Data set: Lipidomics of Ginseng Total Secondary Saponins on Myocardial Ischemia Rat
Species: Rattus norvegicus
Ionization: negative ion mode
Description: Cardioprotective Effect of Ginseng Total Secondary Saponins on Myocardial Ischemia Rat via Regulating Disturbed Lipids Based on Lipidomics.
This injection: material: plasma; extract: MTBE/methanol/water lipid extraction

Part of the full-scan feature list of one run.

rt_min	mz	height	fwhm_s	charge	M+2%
12.58	843.582	6.2e3	5	-	-
12.58	881.561	2.7e3	8	-	-
12.59	402.293	4.2e3	4	-	-
12.59	838.555	3.8e3	11	-	-
12.61	855.274	5.5e3	4	2	-
12.63	854.832	7.2e3	5	2	-
12.63	855.468	7.1e3	6	-	-
12.63	854.888	7.0e3	5	2	-
12.63	855.425	6.8e3	6	3	-
12.63	854.925	6.7e3	4	2	-
12.63	854.868	6.5e3	5	2	-
12.63	854.879	6.5e3	5	2	-
12.63	854.897	6.3e3	4	2	-
12.63	854.941	6.0e3	4	3	-
12.63	854.841	6.0e3	5	3	-
12.63	854.956	5.6e3	5	3	-
12.63	854.905	5.5e3	5	3	-
12.63	854.273	5.5e3	4	2	-
12.63	855.019	5.4e3	7	3	-
12.63	854.313	5.3e3	5	2	-
12.63	854.974	5.1e3	6	3	-
12.63	855.150	4.7e3	4	3	-
12.63	855.008	4.5e3	5	3	-
12.63	855.204	4.5e3	4	2	-
12.63	854.244	4.4e3	4	1	-
12.63	855.221	4.4e3	4	2	-
12.63	855.186	4.4e3	7	-	-
12.63	855.034	4.3e3	6	3	-
12.63	855.027	4.3e3	4	3	-
12.63	855.229	3.9e3	4	2	-
12.63	855.212	3.9e3	5	2	-
12.63	855.133	3.8e3	4	3	-
12.63	855.142	3.7e3	4	3	-
12.63	854.122	3.6e3	4	-	-
12.63	854.227	3.6e3	4	-	-
12.63	898.618	3.5e3	8	-	-
12.63	853.776	3.4e3	9	3	-
12.63	855.238	3.3e3	5	2	-
12.63	853.995	3.0e3	4	3	-
12.63	855.897	3.0e3	6	-	-
12.63	854.196	3.0e3	5	-	-
12.63	854.153	2.7e3	6	-	-
12.63	854.031	2.5e3	5	-	-
12.63	854.138	2.5e3	4	-	-
12.63	853.965	2.3e3	4	3	-
12.64	854.341	7.2e3	5	2	-
12.64	855.000	6.1e3	4	2	-
12.64	854.983	5.9e3	4	3	-
12.64	855.053	5.4e3	4	3	-
12.64	855.159	5.1e3	6	3	-
12.64	854.260	4.6e3	4	1	-
12.64	855.264	4.1e3	4	-	-
12.64	854.218	3.9e3	4	-	-
12.64	853.847	3.5e3	5	3	-
12.64	856.009	2.8e3	13	3	-
12.64	856.320	1.7e3	14	-	-
12.66	893.601	4.7e3	6	-	-
12.68	863.565	6.8e3	6	1	-
12.68	830.338	5.1e3	6	2	-
12.68	830.923	5.0e3	5	2	-
12.68	830.296	4.7e3	8	2	-
12.68	831.703	4.4e3	6	-	-
12.68	830.880	4.4e3	5	2	-
12.68	831.484	4.2e3	6	-	-
12.68	830.939	3.3e3	5	2	-
12.68	830.125	3.0e3	8	3	-
12.68	830.904	2.9e3	5	2	-
12.68	831.794	2.5e3	5	-	-
12.68	830.948	2.4e3	6	-	-
12.68	831.117	2.4e3	6	3	-
12.68	831.018	2.2e3	5	-	-
12.69	724.530	4.9e3	8	-	-
12.69	830.862	4.8e3	5	-	-
12.69	830.345	4.7e3	5	2	-
12.69	830.328	4.6e3	4	2	-
12.69	830.270	4.6e3	4	2	-
12.69	830.304	4.5e3	5	2	-
12.69	830.913	4.2e3	6	2	-
12.69	830.288	4.0e3	5	2	-
12.69	830.254	4.0e3	5	-	-
12.69	830.313	3.8e3	6	2	-
12.69	830.221	3.5e3	6	-	-
12.69	830.247	3.3e3	6	-	-
12.69	830.240	2.8e3	10	-	-
12.69	830.113	2.6e3	6	-	-
12.71	830.828	4.6e3	8	-	-
12.71	830.886	4.3e3	7	2	-
12.71	830.205	3.3e3	6	-	-
12.71	830.956	3.2e3	7	2	-
12.71	831.759	3.0e3	5	-	-
12.71	829.637	2.8e3	4	3	-
12.71	831.803	2.4e3	5	-	-
12.71	830.176	2.4e3	5	-	-
12.71	832.371	2.4e3	6	-	-
12.73	914.554	6.4e3	7	-	-
12.73	830.279	4.6e3	5	2	-
12.73	831.855	3.1e3	7	-	-
12.73	792.556	2.8e3	11	-	-
12.73	830.058	2.0e3	8	-	-
12.74	440.304	3.8e3	5	-	-
12.74	830.969	3.0e3	5	-	-
12.74	856.402	2.4e3	8	3	-
12.76	864.612	5.2e3	11	-	-
12.76	888.552	3.7e3	9	1	-
12.76	856.729	3.0e3	5	-	-
12.76	856.359	2.3e3	8	3	-
12.78	851.565	5.0e3	16	-	-
12.78	828.577	4.6e3	16	-	-
12.78	857.552	2.9e3	8	-	-
12.78	856.853	1.5e3	7	-	-
12.78	857.011	1.4e3	4	-	-
12.79	796.587	7.2e3	8	1	-
12.79	940.570	5.7e3	8	-	-
12.79	873.672	5.4e3	5	-	-
12.79	434.304	5.0e3	4	-	-
12.79	886.580	4.9e3	5	-	-
12.79	857.640	2.9e3	5	-	-
12.79	855.946	1.5e3	7	3	-
12.81	895.618	5.1e3	4	-	-
12.81	936.596	5.0e3	6	-	-
12.81	915.598	4.5e3	6	-	-
12.81	857.677	3.5e3	7	-	-
12.81	856.384	2.7e3	9	3	-
12.81	857.715	2.4e3	7	-	-
12.81	885.598	2.3e3	6	-	-
12.81	856.864	2.3e3	6	-	-
12.81	856.828	2.2e3	8	-	-
12.81	856.153	1.1e3	8	-	-
12.83	815.630	4.4e3	8	-	-
12.83	780.570	3.1e3	4	-	-
12.83	807.587	2.5e3	6	-	-
12.83	856.910	1.4e3	9	1	-
12.83	909.626	1.2e3	8	-	-
12.85	914.569	6.8e3	7	1	25
12.85	861.599	5.5e3	5	1	-
12.85	834.580	5.5e3	5	1	-
12.85	899.615	4.8e3	5	-	-
12.85	422.304	4.2e3	5	-	-
12.85	992.586	4.0e3	8	1	-
12.85	441.319	1.3e3	5	-	-
12.86	814.598	7.0e3	5	1	-
12.86	768.556	6.4e3	9	-	-
12.86	870.547	2.5e3	7	-	-
12.86	941.589	2.4e3	5	-	-
12.88	852.577	6.1e3	11	-	-
12.88	939.644	3.4e3	9	-	-
12.88	844.655	1.1e3	5	-	-
12.94	820.620	5.6e3	6	-	-
12.94	794.572	4.1e3	7	-	-
12.94	917.589	3.7e3	8	-	-
12.94	832.370	3.0e3	4	3	-
12.94	832.813	2.2e3	5	-	-
12.95	833.648	4.9e3	5	1	-
12.95	968.584	4.4e3	10	1	-
12.95	832.402	3.2e3	5	3	-
12.95	832.821	2.9e3	4	-	-
12.95	832.344	2.7e3	4	2	-
12.95	832.829	2.6e3	6	-	-
12.95	832.293	2.5e3	4	2	-
12.97	855.455	3.0e3	9	-	-
12.99	856.712	5.0e3	7	-	-
12.99	769.624	4.6e3	7	1	-
12.99	856.764	3.4e3	4	-	-
12.99	855.868	3.3e3	4	1	-
12.99	855.438	3.2e3	6	3	-
12.99	899.689	3.2e3	6	-	-
12.99	855.419	3.1e3	5	3	-
12.99	856.775	2.9e3	4	-	-
12.99	855.394	2.6e3	5	-	-
12.99	856.074	1.8e3	5	-	-
12.99	856.291	1.7e3	6	2	-
12.99	414.828	1.5e3	6	-	-
13.00	894.672	6.1e3	5	-	-
13.00	875.614	4.3e3	9	-	-
13.00	855.380	2.6e3	5	2	-
13.02	940.645	4.7e3	15	-	-
13.04	887.603	4.7e3	4	-	-
13.04	881.676	4.1e3	6	1	-
13.04	983.815	2.5e3	5	-	-
13.06	737.558	5.1e3	8	1	-
13.06	826.643	2.5e3	4	-	-
13.06	876.619	2.1e3	9	-	-
13.06	901.631	1.7e3	6	-	-
13.06	881.613	1.5e3	12	-	-
13.06	826.516	1.1e3	9	-	-
13.07	852.658	6.5e3	4	1	-
13.07	747.567	4.6e3	16	-	-
13.07	870.549	3.8e3	9	1	-
13.07	894.548	2.5e3	14	-	-
13.09	831.664	6.3e3	5	-	-
13.09	527.448	4.8e3	3	-	-
13.09	844.562	4.0e3	14	-	-
13.09	896.640	3.8e3	10	-	-
13.09	742.500	3.1e3	8	-	-
13.09	871.583	2.8e3	14	-	-
13.09	717.479	2.5e3	15	-	-
13.09	770.572	1.9e3	7	-	-
13.09	868.608	1.6e3	5	-	-
13.09	714.545	1.6e3	10	-	-
13.11	846.562	6.3e3	5	1	-
13.11	849.671	4.7e3	5	-	-
13.11	914.609	3.8e3	8	-	-
13.11	872.581	2.8e3	9	1	-
13.11	892.676	2.3e3	4	-	-
13.11	887.570	2.1e3	12	-	-
13.11	924.601	1.4e3	5	-	-
13.13	818.630	6.7e3	8	1	-
13.13	807.617	3.9e3	4	-	-
13.13	816.613	3.6e3	7	1	-
13.13	914.550	1.7e3	7	-	-
13.13	819.550	1.2e3	10	-	-
13.15	898.657	4.7e3	4	-	-
13.15	835.644	4.0e3	8	-	-
13.15	937.664	3.5e3	5	-	-
13.15	892.595	3.2e3	4	-	-
13.17	928.641	6.2e3	5	-	-
13.17	882.672	4.7e3	5	1	-
13.17	421.835	4.6e3	4	-	-
13.17	602.388	4.4e3	29	1	-
13.17	891.590	3.2e3	8	-	-
13.17	842.628	3.0e3	10	-	-
13.17	899.583	2.1e3	15	-	-
13.17	894.591	1.3e3	5	-	-
13.17	845.607	1.3e3	12	-	-
13.18	627.409	4.1e3	29	-	-
13.18	792.533	1.6e3	9	-	-
13.22	928.625	6.4e3	7	-	-
13.22	863.554	1.8e3	11	-	-
13.24	950.676	2.7e3	9	-	-
13.26	901.703	5.6e3	9	-	-
13.27	857.986	4.5e3	6	3	-
13.27	858.058	4.2e3	8	3	-
13.27	857.317	3.8e3	7	1	-
13.29	857.946	5.6e3	4	2	-
13.29	857.971	5.5e3	6	2	-
13.29	857.199	5.4e3	4	3	-
13.29	857.387	5.3e3	7	2	-
13.29	858.788	5.2e3	7	-	-
13.29	857.424	4.6e3	6	2	-
13.29	857.957	4.6e3	7	2	-
13.29	857.398	4.5e3	7	2	-
13.29	858.044	4.4e3	5	2	-
13.29	858.029	4.3e3	7	3	-
13.29	857.413	4.2e3	6	2	-
13.29	858.842	4.1e3	7	-	-
13.29	857.289	3.9e3	6	1	-
13.29	858.008	3.9e3	8	3	-
13.29	857.997	3.8e3	6	2	-
13.29	858.404	3.7e3	6	3	-
13.29	857.344	3.7e3	6	1	51
13.29	858.078	3.6e3	7	3	-
13.29	858.485	3.3e3	7	3	-
13.29	857.276	3.3e3	6	1	-
13.29	859.506	3.1e3	4	-	-
13.29	863.687	3.1e3	6	-	-
13.29	858.373	3.0e3	7	2	-
13.29	858.099	2.9e3	7	3	-
13.29	858.245	2.8e3	8	3	-
13.29	858.273	2.8e3	5	-	-
13.29	857.245	2.7e3	7	-	-
13.29	857.264	2.6e3	7	-	-
13.29	857.217	2.4e3	8	-	-
13.29	857.122	2.4e3	8	3	-
13.29	857.037	2.2e3	6	3	-
13.29	858.979	2.1e3	7	-	-
13.29	856.993	2.1e3	5	3	-
13.29	856.965	2.1e3	6	3	-
13.29	856.744	1.7e3	4	3	-
13.31	762.514	5.6e3	8	-	-
13.31	858.092	4.9e3	6	2	-
13.31	858.523	4.2e3	7	3	-
13.31	857.358	3.9e3	6	2	-
13.31	610.419	3.8e3	8	-	-
13.31	858.260	3.7e3	6	3	-
13.31	915.616	3.1e3	8	-	-
13.31	858.229	3.0e3	8	3	-
13.31	859.012	2.9e3	7	2	-
13.31	857.157	2.7e3	6	-	-
13.31	857.100	2.6e3	6	3	-
13.31	857.239	2.4e3	7	-	-
13.31	856.184	2.1e3	4	-	-
13.32	858.127	3.8e3	9	3	-
13.32	857.327	3.0e3	6	-	-
13.32	857.136	2.8e3	7	3	-
13.32	859.029	1.6e3	6	3	-
13.32	827.543	1.2e3	15	-	-
13.36	942.657	6.3e3	7	-	-
13.36	889.619	6.2e3	6	-	-
13.36	964.676	2.7e3	5	-	-
13.36	862.691	2.0e3	9	-	-
13.37	782.652	5.4e3	3	-	-
13.37	680.576	5.4e3	4	-	-
13.39	664.589	6.0e3	4	1	-
13.39	844.645	4.3e3	9	-	-
13.39	932.626	3.7e3	6	-	-
13.39	898.579	3.4e3	4	-	-
13.41	924.671	6.7e3	4	-	-
13.41	922.580	3.8e3	16	-	-
13.41	742.500	3.4e3	16	-	-
13.41	906.609	2.9e3	6	-	-
13.41	874.646	2.6e3	5	-	-
13.43	850.667	2.8e3	5	-	-
13.43	628.413	1.8e3	7	-	-
13.45	888.683	5.5e3	10	-	-
13.45	922.691	5.3e3	5	-	-
13.45	880.611	1.6e3	10	-	-
13.45	829.581	1.3e3	13	-	-
13.46	890.692	6.0e3	4	1	-
13.46	791.491	5.9e3	7	-	-
13.46	435.846	5.4e3	6	-	-
13.46	845.356	2.1e3	5	2	-
13.46	845.414	2.0e3	6	2	-
13.46	846.441	1.3e3	5	3	-
13.46	845.327	1.3e3	9	-	-
13.48	889.702	5.4e3	6	-	-
13.48	846.708	3.9e3	5	-	-
13.48	456.831	3.6e3	7	-	-
13.48	846.804	2.7e3	5	-	-
13.48	845.905	2.5e3	3	-	-
13.48	846.022	2.2e3	4	2	-
13.48	845.387	2.2e3	4	2	-
13.48	845.421	2.1e3	4	2	-
13.48	845.370	2.1e3	5	2	-
13.48	846.565	2.0e3	6	-	-
13.48	845.335	1.9e3	5	2	-
13.48	845.258	1.7e3	4	-	-
13.48	846.960	1.6e3	5	-	-
13.48	846.857	1.5e3	5	-	-
13.48	845.302	1.5e3	5	-	-
13.48	845.965	1.2e3	4	-	-
13.50	710.631	6.5e3	6	1	-
13.50	700.603	3.1e3	6	-	-
13.50	856.664	2.2e3	9	-	-
13.50	846.885	2.0e3	4	-	-
13.50	846.822	1.8e3	4	-	-
13.50	845.291	1.7e3	5	-	-
13.52	893.606	5.6e3	10	1	55
13.52	920.626	5.3e3	10	-	-
13.52	971.623	4.3e3	6	-	-
13.52	713.457	2.0e3	7	-	-
13.52	828.580	1.7e3	14	-	-
13.52	847.448	1.3e3	6	-	-
13.52	835.626	1.3e3	8	-	-
13.52	713.512	1.2e3	11	-	-
13.53	828.695	4.4e3	4	-	-
13.53	664.626	3.4e3	8	-	-
13.53	832.596	1.7e3	4	-	-
13.55	829.559	6.9e3	12	-	-
13.55	832.646	6.7e3	4	1	47
13.55	964.704	5.9e3	4	1	-
13.55	804.578	5.7e3	18	-	-
13.55	796.669	5.2e3	7	-	-
13.55	910.661	4.2e3	4	-	-
13.55	593.356	4.1e3	23	-	-
13.55	747.566	2.9e3	17	-	-
13.55	855.660	2.7e3	20	-	-
13.57	756.593	7.1e3	5	-	-
13.57	862.651	3.3e3	9	1	-
13.57	844.562	2.5e3	14	-	-
13.57	847.581	1.6e3	5	-	-
13.61	758.609	6.8e3	6	-	-
13.61	985.639	6.0e3	11	-	-
13.61	940.702	4.1e3	7	-	-
13.61	928.657	2.2e3	4	-	-
13.61	849.701	1.9e3	10	-	-
13.63	859.339	2.8e3	7	1	-
13.64	463.839	6.1e3	7	2	-
13.64	853.667	4.6e3	9	-	-
13.64	920.651	3.8e3	10	-	-
13.64	859.916	3.6e3	9	1	-
13.64	859.394	3.5e3	7	2	-
13.64	860.051	2.9e3	7	2	-
13.64	860.088	2.7e3	8	-	-
13.64	859.159	1.8e3	8	-	-
13.64	713.438	1.5e3	13	-	-
13.66	860.786	6.1e3	7	-	-
13.66	860.831	5.1e3	6	-	-
13.66	860.968	4.5e3	5	-	-
13.66	861.090	4.5e3	6	-	-
13.66	875.598	4.4e3	7	-	-
13.66	860.849	4.2e3	6	-	-
13.66	953.696	4.2e3	7	1	-
13.66	725.510	4.1e3	8	-	-
13.66	860.016	3.7e3	4	2	-
13.66	859.300	3.5e3	5	-	-
13.66	859.979	3.3e3	8	3	-
13.66	859.997	3.3e3	7	3	-
13.66	860.066	3.1e3	7	2	-
13.66	860.290	2.9e3	6	3	-
13.66	858.937	2.8e3	7	3	-
13.66	859.419	2.7e3	11	2	-
13.66	859.328	2.7e3	7	-	-
13.66	859.247	2.7e3	6	1	-
13.66	860.956	2.6e3	6	-	-
13.66	860.104	2.6e3	5	1	-
13.66	860.535	2.6e3	7	3	-
13.66	858.814	2.5e3	7	2	-
13.66	860.938	2.5e3	6	-	-
13.66	859.097	2.4e3	7	3	-
13.66	859.068	2.4e3	7	3	-
